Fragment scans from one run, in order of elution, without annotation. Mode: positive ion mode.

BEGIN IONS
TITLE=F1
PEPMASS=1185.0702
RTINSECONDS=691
1185.071 999
885.788 358
603.533 228
883.773 179
605.548 166
911.806 67
1168.045 66
631.564 56
857.759 44
601.514 41
END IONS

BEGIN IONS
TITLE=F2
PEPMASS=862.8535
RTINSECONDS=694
563.574 999
589.590 524
561.560 317
589.520 241
563.502 222
603.534 195
577.517 179
575.503 82
761.590 60
845.817 50
END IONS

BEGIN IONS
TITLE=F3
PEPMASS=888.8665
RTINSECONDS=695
589.591 999
601.518 247
603.534 231
591.533 227
589.516 165
871.773 68
591.603 55
615.534 53
575.501 46
871.851 43
END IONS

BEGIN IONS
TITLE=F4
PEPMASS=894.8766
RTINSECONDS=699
621.618 999
894.871 568
593.586 298
877.858 102
579.535 77
551.504 67
549.487 32
607.563 31
807.571 27
649.650 25
END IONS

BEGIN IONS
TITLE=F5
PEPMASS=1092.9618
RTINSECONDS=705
1092.970 999
1075.940 317
793.682 114
177.163 86
819.700 85
537.445 62
771.721 34
444.375 27
925.798 24
603.513 16
END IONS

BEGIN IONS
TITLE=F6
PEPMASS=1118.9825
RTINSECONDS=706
1118.985 999
1101.954 260
819.700 148
177.163 67
537.444 49
444.376 28
951.815 21
797.737 19
629.526 18
821.719 17
END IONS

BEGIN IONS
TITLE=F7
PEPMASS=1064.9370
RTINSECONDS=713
1064.936 999
1047.908 153
791.666 146
793.687 83
177.164 63
537.446 46
321.258 25
601.493 18
347.272 16
603.514 13
END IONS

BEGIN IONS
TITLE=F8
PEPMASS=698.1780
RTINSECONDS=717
638.156 999
698.180 449
594.164 207
521.140 150
656.169 70
535.166 23
550.184 17
498.143 16
579.125 11
521.176 10
END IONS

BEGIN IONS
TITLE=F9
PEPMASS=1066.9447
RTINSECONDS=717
1066.947 999
793.682 218
1049.918 215
177.164 74
537.444 52
603.513 26
321.257 20
269.227 16
657.559 15
347.271 14
END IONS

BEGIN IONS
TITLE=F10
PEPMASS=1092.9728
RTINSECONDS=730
1092.966 999
1075.939 181
819.699 143
793.684 138
177.163 84
537.441 69
321.257 26
603.510 20
629.528 18
347.273 16
END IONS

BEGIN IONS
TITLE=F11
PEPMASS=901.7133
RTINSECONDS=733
602.521 999
601.517 482
604.536 456
603.533 232
901.711 200
884.774 173
578.522 43
628.538 41
866.764 25
577.519 23
END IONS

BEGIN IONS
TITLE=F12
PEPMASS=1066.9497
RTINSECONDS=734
1066.950 999
793.684 354
1049.924 232
177.164 110
537.445 77
603.512 45
321.258 35
657.560 23
669.557 22
347.274 22
END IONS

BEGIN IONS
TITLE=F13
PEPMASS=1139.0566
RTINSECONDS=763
1139.065 999
839.783 186
841.799 137
601.517 119
1122.039 47
629.549 46
813.769 32
811.752 19
603.533 9
1104.030 5
END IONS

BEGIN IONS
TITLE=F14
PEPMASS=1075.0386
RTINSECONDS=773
1075.034 999
801.767 348
775.752 135
577.518 126
551.502 70
773.732 31
605.552 23
997.788 22
829.800 14
1027.839 10
END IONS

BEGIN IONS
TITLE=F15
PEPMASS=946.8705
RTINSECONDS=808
946.871 999
601.518 165
88.114 136
647.501 42
929.759 41
649.519 35
625.517 17
599.500 15
59.063 12
782.569 9
END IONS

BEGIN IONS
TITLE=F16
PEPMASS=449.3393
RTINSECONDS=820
449.337 999
59.063 457
88.113 33
300.998 23
368.340 16
391.214 15
389.020 15
389.203 15
367.081 14
366.176 14
END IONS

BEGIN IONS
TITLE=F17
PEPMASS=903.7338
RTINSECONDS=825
604.537 999
603.532 517
903.728 149
886.791 54
602.522 53
606.552 47
605.547 30
601.518 28
630.553 21
265.252 14
END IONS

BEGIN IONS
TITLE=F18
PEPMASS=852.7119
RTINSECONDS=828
852.710 999
579.525 165
578.519 121
552.506 51
553.509 48
577.519 36
551.503 32
817.662 22
765.522 21
801.630 17
END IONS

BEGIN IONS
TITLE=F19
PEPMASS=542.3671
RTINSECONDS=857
507.335 999
542.373 817
225.006 390
525.351 178
235.025 155
253.037 111
222.990 84
495.300 81
196.974 65
206.994 33
END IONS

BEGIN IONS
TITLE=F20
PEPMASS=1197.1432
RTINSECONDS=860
1197.144 999
897.860 361
603.532 162
1180.115 21
869.833 7
631.566 5
END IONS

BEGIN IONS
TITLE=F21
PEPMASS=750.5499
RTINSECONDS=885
750.558 999
617.177 138
88.113 112
609.494 16
616.181 15
715.589 13
632.159 11
616.160 9
690.220 8
690.282 7
END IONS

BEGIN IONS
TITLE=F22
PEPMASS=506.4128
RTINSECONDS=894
116.144 999
506.420 399
88.114 271
471.224 39
102.130 23
341.026 22
74.099 22
END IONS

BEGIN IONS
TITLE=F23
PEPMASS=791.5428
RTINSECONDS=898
791.539 999
650.521 368
616.176 159
748.496 46
606.554 32
649.523 20
184.072 18
733.553 15
731.454 12
649.492 12
END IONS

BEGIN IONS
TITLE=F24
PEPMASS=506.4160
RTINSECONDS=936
116.144 999
506.420 554
88.114 328
471.225 46
74.099 40
102.128 22
END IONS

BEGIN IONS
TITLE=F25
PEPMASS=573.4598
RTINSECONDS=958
573.465 999
59.062 193
133.084 9
END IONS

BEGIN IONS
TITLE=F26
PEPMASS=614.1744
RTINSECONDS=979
614.180 999
555.166 102
579.539 28
429.235 25
496.159 17
489.061 15
563.356 14
459.009 7
281.013 6
252.983 6
END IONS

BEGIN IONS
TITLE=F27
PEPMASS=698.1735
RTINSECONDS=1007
638.156 999
698.180 485
594.167 199
521.141 136
656.166 63
498.154 24
579.149 17
END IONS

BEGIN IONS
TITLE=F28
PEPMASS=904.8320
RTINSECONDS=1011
904.823 999
605.544 409
604.537 157
603.534 156
631.564 49
577.517 46
887.797 22
607.558 11
602.524 9
606.548 8
END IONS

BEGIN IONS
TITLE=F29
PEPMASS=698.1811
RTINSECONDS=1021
638.158 999
698.180 518
594.168 203
521.141 131
656.169 63
498.151 22
550.180 19
579.142 17
END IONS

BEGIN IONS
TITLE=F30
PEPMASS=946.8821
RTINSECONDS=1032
946.869 999
88.113 118
601.518 105
649.519 32
929.760 26
647.501 21
625.521 18
599.499 14
943.835 10
59.062 8
END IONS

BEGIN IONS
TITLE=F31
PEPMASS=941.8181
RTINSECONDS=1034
941.824 999
59.063 50
881.755 23
856.581 11
856.738 10
883.768 7
END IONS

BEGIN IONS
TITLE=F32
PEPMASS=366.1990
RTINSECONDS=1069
279.093 999
88.113 336
366.199 322
331.951 141
296.914 135
314.927 126
201.046 114
348.977 86
286.893 60
223.108 48
END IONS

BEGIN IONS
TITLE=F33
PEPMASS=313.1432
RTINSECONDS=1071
149.022 999
91.055 681
205.087 148
65.042 60
187.040 27
121.030 21
254.142 15
100.112 15
142.122 12
END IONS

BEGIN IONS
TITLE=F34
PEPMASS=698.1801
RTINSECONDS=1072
638.159 999
698.180 518
594.171 150
521.139 141
656.170 44
579.150 23
498.145 21
656.139 17
END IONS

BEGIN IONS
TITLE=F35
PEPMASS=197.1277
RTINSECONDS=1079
197.128 999
155.090 533
113.034 422
155.973 189
136.926 147
112.046 133
137.111 118
136.919 118
57.072 109
95.088 74
END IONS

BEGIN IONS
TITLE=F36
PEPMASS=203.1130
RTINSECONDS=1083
82.999 999
143.056 911
101.010 789
203.109 271
143.017 195
128.958 106
143.025 67
111.001 49
168.102 48
161.966 47
END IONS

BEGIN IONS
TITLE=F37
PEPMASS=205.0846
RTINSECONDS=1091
145.055 999
103.006 576
127.959 535
169.963 493
187.994 360
205.083 316
84.996 290
145.021 278
186.996 230
170.968 206
END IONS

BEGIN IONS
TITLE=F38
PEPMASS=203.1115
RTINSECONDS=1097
82.999 999
143.055 810
101.007 503
203.115 264
143.021 132
143.035 109
186.076 71
161.975 66
161.066 50
102.966 40
END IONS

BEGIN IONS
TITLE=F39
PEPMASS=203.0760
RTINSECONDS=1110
82.999 999
143.055 976
101.009 810
143.018 202
119.018 28
186.114 28
128.957 27
83.022 24
111.002 22
161.967 20
END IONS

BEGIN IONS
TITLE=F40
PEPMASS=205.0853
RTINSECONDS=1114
84.996 999
145.055 811
103.005 566
187.094 539
169.966 514
187.992 450
145.016 435
118.090 321
103.014 200
128.961 186
END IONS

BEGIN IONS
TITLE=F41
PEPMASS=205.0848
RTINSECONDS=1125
84.998 999
145.053 856
103.007 757
169.969 718
127.958 603
186.995 510
128.960 323
187.024 292
145.015 214
170.968 186
END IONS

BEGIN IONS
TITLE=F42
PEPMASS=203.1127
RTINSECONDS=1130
83.000 999
143.054 859
101.009 683
203.111 304
143.019 232
161.968 86
119.016 64
161.065 62
101.977 59
143.033 58
END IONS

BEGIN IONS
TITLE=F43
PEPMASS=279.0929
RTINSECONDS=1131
98.976 999
158.996 703
159.032 446
279.094 335
219.054 197
201.045 120
219.090 108
149.023 100
219.018 82
54.990 34
END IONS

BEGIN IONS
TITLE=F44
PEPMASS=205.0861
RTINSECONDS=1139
145.053 999
84.997 865
186.990 717
145.017 526
103.007 465
127.955 321
169.966 285
170.968 171
128.956 149
113.000 46
END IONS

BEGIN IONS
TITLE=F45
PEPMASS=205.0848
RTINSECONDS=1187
84.996 999
145.053 990
205.083 535
169.966 487
170.968 391
103.004 379
128.955 255
160.950 95
103.012 76
END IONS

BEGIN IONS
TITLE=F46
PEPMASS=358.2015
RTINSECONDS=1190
341.094 999
358.199 130
256.965 106
229.043 39
152.062 32
313.145 22
247.053 21
228.092 17
265.061 16
165.070 14
END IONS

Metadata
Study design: Mice fed a 5% ethanol diet for 10 days were injected with adenovirus expressing shRNA against Bmal1 or a control shRNA (Lacz) to test how Bmal1 knockdown affects liver metabolism. Liver tissue from each group was pooled. Pooled plasma, lipid standards and pooled experiment samples served as QC and standards.
Method: positive mode
Run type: pooled QC
Project: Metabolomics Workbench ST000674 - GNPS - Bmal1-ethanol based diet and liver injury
